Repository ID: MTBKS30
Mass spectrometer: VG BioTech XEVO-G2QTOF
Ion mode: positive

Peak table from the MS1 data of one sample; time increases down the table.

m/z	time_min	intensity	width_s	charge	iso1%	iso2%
130.021	1.44	2.8e2	2	-	-	-
201.955	1.44	4.4e2	3	-	-	-
382.021	1.44	4.1e2	3	-	-	-
347.144	1.44	5.2e2	2	-	-	-
128.951	1.44	3.0e2	5	-	-	-
438.988	1.45	2.9e2	1	-	-	-
102.054	1.45	2.8e2	2	-	-	-
437.975	1.45	6.3e2	3	-	-	-
303.063	1.45	2.8e2	1	-	-	-
335.941	1.45	6.0e2	4	-	-	-
148.057	1.45	3.5e2	1	-	-	-
247.100	1.45	3.7e2	1	-	-	-
201.958	1.46	3.8e2	1	-	-	-
130.966	1.46	3.3e2	2	-	-	-
264.963	1.46	2.8e2	1	-	-	-
202.950	1.47	4.2e2	2	-	-	-
382.015	1.47	3.3e2	1	-	-	-
158.959	1.47	4.8e2	3	-	-	-
265.114	1.47	2.9e2	1	-	-	-
142.127	1.47	4.5e2	1	-	-	-
140.005	1.48	3.8e2	2	-	-	-
201.955	1.48	4.8e2	4	-	-	-
335.942	1.48	7.3e2	1	-	-	-
202.955	1.48	4.1e2	1	-	-	-
215.015	1.49	3.3e2	3	-	-	-
438.976	1.50	6.7e2	2	-	-	-
291.950	1.50	4.2e2	1	-	-	-
335.935	1.50	3.3e2	1	-	-	-
230.987	1.51	7.0e2	1	-	-	-
264.110	1.51	5.4e2	1	1	19	-
230.996	1.51	4.4e2	1	-	-	-
202.949	1.51	3.3e2	1	-	-	-
201.958	1.52	3.9e2	3	-	-	-
140.006	1.53	3.5e2	2	-	-	-
264.105	1.53	3.0e2	1	-	-	-
302.063	1.53	3.6e2	1	-	-	-
264.111	1.54	4.3e2	1	-	-	-
335.939	1.54	4.9e2	1	-	-	-
130.049	1.55	7.0e2	3	-	-	-
246.097	1.55	6.2e2	3	-	-	-
437.977	1.55	4.3e2	1	-	-	-
148.061	1.55	4.2e2	1	-	-	-
335.945	1.55	5.1e2	3	-	-	-
175.022	1.55	3.1e2	4	-	-	-
84.045	1.56	3.0e2	2	-	-	-
230.986	1.57	3.1e2	2	-	-	-
160.108	1.59	3.7e2	3	-	-	-
202.951	1.61	5.1e2	2	-	-	-
308.092	1.62	6.0e2	3	-	-	-
113.964	1.62	3.0e2	1	-	-	-
335.941	1.63	3.9e2	1	-	-	-
111.005	1.63	3.4e2	1	-	-	-
128.949	1.65	4.8e2	1	-	-	-
157.015	1.67	3.1e2	2	-	-	-
128.950	1.67	5.1e2	2	-	-	-
190.071	1.69	3.2e2	1	-	-	-
128.951	1.69	5.9e2	1	-	-	-
101.022	1.69	3.1e2	0	-	-	-
182.084	1.70	4.6e2	1	-	-	-
308.096	1.70	3.4e2	1	-	-	-
141.959	1.71	6.9e2	5	-	-	-
157.014	1.71	3.4e2	1	-	-	-
129.019	1.72	7.3e2	4	-	-	-
148.060	1.72	3.6e2	1	-	-	-
308.093	1.72	4.9e2	1	-	-	-
157.014	1.73	3.3e2	1	-	-	-
121.063	1.74	3.2e2	1	-	-	-
113.035	1.74	3.9e2	2	-	-	-
165.052	1.75	4.1e2	1	-	-	-
128.950	1.76	3.8e2	1	-	-	-
330.068	1.77	3.2e2	1	1	33	-
261.941	1.77	2.9e2	1	-	-	-
308.096	1.77	4.1e2	2	-	-	-
116.070	1.77	4.5e2	2	-	-	-
330.059	1.77	4.3e2	1	-	-	-
136.075	1.77	5.8e2	3	-	-	-
128.953	1.78	3.9e2	1	-	-	-
221.092	1.78	3.9e2	1	-	-	-
308.090	1.78	5.2e2	1	-	-	-
157.014	1.78	3.0e2	1	-	-	-
307.582	1.79	3.4e2	1	-	-	-
330.062	1.79	3.5e2	1	-	-	-
241.153	1.81	3.6e2	1	-	-	-
308.086	1.81	7.0e2	2	1	12	-
307.587	1.81	3.9e2	1	-	-	-
101.021	1.81	2.9e2	1	-	-	-
130.049	1.82	4.1e2	2	-	-	-
130.967	1.83	6.8e2	4	-	-	-
346.053	1.83	6.3e2	1	-	-	-
116.072	1.83	3.3e2	1	-	-	-
202.951	1.83	6.8e2	6	-	-	-
307.585	1.84	2.9e2	1	-	-	-
346.048	1.84	3.3e2	2	-	-	-
346.061	1.85	3.6e2	1	-	-	-
152.055	1.85	6.3e2	2	-	-	-
346.053	1.85	4.9e2	1	-	-	-
152.062	1.85	3.3e2	1	-	-	-
308.089	1.86	4.8e2	2	-	-	-
128.954	1.86	4.9e2	1	-	-	-
128.951	1.87	6.3e2	1	-	-	-
130.963	1.87	4.4e2	1	-	-	-
169.977	1.87	3.8e2	2	-	-	-
133.105	1.88	5.9e2	3	-	-	-
148.060	1.88	2.8e2	1	-	-	-
98.061	1.88	2.8e2	1	-	-	-
184.987	1.89	3.1e2	1	-	-	-
116.070	1.89	3.6e2	3	-	-	-
308.086	1.90	4.0e2	2	-	-	-
182.985	1.90	3.2e2	3	-	-	-
200.126	1.90	2.9e2	1	-	-	-
308.091	1.91	3.8e2	7	-	-	-
113.962	1.91	3.6e2	1	-	-	-
153.060	1.92	3.0e2	1	-	-	-
284.095	1.92	4.0e2	1	-	-	-
169.981	1.93	2.9e2	1	-	-	-
411.064	1.93	3.3e2	1	1	25	-
202.951	1.94	5.2e2	3	-	-	-
140.107	1.94	4.6e2	1	-	-	-
193.066	1.94	3.8e2	1	-	-	-
138.055	1.94	3.5e2	3	-	-	-
169.976	1.94	3.1e2	3	-	-	-
188.093	1.94	4.0e2	3	-	-	-
411.059	1.96	3.9e2	1	-	-	-
325.138	1.96	4.8e2	3	1	15	-
164.043	1.97	3.7e2	1	-	-	-
426.017	1.97	3.2e2	1	-	-	-
203.078	1.98	4.0e2	0	-	-	-
426.025	1.98	3.5e2	3	-	-	-
411.072	1.99	5.9e2	3	1	22	-
157.049	1.99	3.3e2	4	-	-	-
353.086	2.00	3.9e2	4	-	-	-
356.101	2.00	3.3e2	1	-	-	-
180.088	2.00	4.2e2	2	1	21	-
356.109	2.00	3.8e2	1	-	-	-
426.024	2.00	4.5e2	3	1	25	-
175.088	2.01	4.2e2	1	-	-	-
164.088	2.01	3.1e2	2	-	-	-
203.082	2.01	6.7e2	3	-	-	-
221.091	2.01	5.7e2	3	-	-	-
356.105	2.01	4.8e2	1	-	-	-
164.042	2.01	5.9e2	2	-	-	-
139.039	2.02	3.5e2	1	-	-	-
202.952	2.02	5.6e2	3	-	-	-
337.098	2.02	3.5e2	1	-	-	-
337.090	2.02	4.3e2	2	-	-	-
175.085	2.02	3.6e2	1	-	-	-
128.952	2.03	4.1e2	1	-	-	-
313.095	2.03	4.6e2	2	-	-	-
186.953	2.03	2.9e2	1	-	-	-
353.080	2.04	3.7e2	1	-	-	-
168.101	2.04	6.0e2	3	1	13	-
129.015	2.04	3.0e2	1	-	-	-
182.984	2.05	2.8e2	2	-	-	-
303.085	2.06	5.8e2	3	-	-	-
129.055	2.06	3.1e2	1	-	-	-
186.956	2.08	3.5e2	1	-	-	-
303.082	2.08	4.3e2	2	-	-	-
166.086	2.08	3.2e2	3	-	-	-
538.122	2.08	3.0e2	3	-	-	-
538.134	2.09	3.9e2	1	-	-	-
180.087	2.09	2.8e2	3	-	-	-
129.016	2.09	3.8e2	2	-	-	-
186.956	2.12	2.9e2	2	-	-	-
169.975	2.13	3.3e2	3	-	-	-
150.072	2.13	5.4e2	2	-	-	-
110.020	2.13	3.0e2	2	-	-	-
300.145	2.13	3.6e2	0	-	-	-
355.104	2.14	3.0e2	1	-	-	-
272.081	2.14	3.3e2	1	-	-	-
345.153	2.15	3.2e2	1	-	-	-
182.984	2.15	3.0e2	1	-	-	-
171.994	2.16	3.3e2	1	-	-	-
202.951	2.17	5.7e2	12	-	-	-
111.020	2.17	3.5e2	1	-	-	-
186.959	2.17	3.2e2	1	-	-	-
328.200	2.17	3.0e2	1	-	-	-
128.954	2.17	2.9e2	1	-	-	-
169.981	2.18	3.1e2	2	-	-	-
169.976	2.18	4.5e2	3	-	-	-
139.037	2.19	3.5e2	1	-	-	-
147.066	2.19	3.2e2	1	-	-	-
371.095	2.20	3.5e2	1	-	-	-
139.039	2.20	3.2e2	2	-	-	-
411.062	2.20	3.2e2	2	-	-	-
247.128	2.20	4.2e2	3	-	-	-
157.049	2.21	3.2e2	2	-	-	-
368.110	2.21	3.0e2	1	-	-	-
247.134	2.21	3.9e2	2	-	-	-
111.020	2.22	4.9e2	1	-	-	-
182.985	2.22	3.6e2	1	-	-	-
141.957	2.22	4.0e2	3	-	-	-
138.055	2.23	3.7e2	2	-	-	-
186.956	2.23	4.0e2	5	-	-	-
169.977	2.24	3.5e2	2	-	-	-
182.987	2.24	3.0e2	1	-	-	-
355.106	2.24	3.2e2	1	-	-	-
113.963	2.24	3.3e2	1	-	-	-
163.039	2.26	5.7e2	3	-	-	-
190.087	2.27	3.0e2	2	-	-	-
103.056	2.27	4.5e2	1	-	-	-
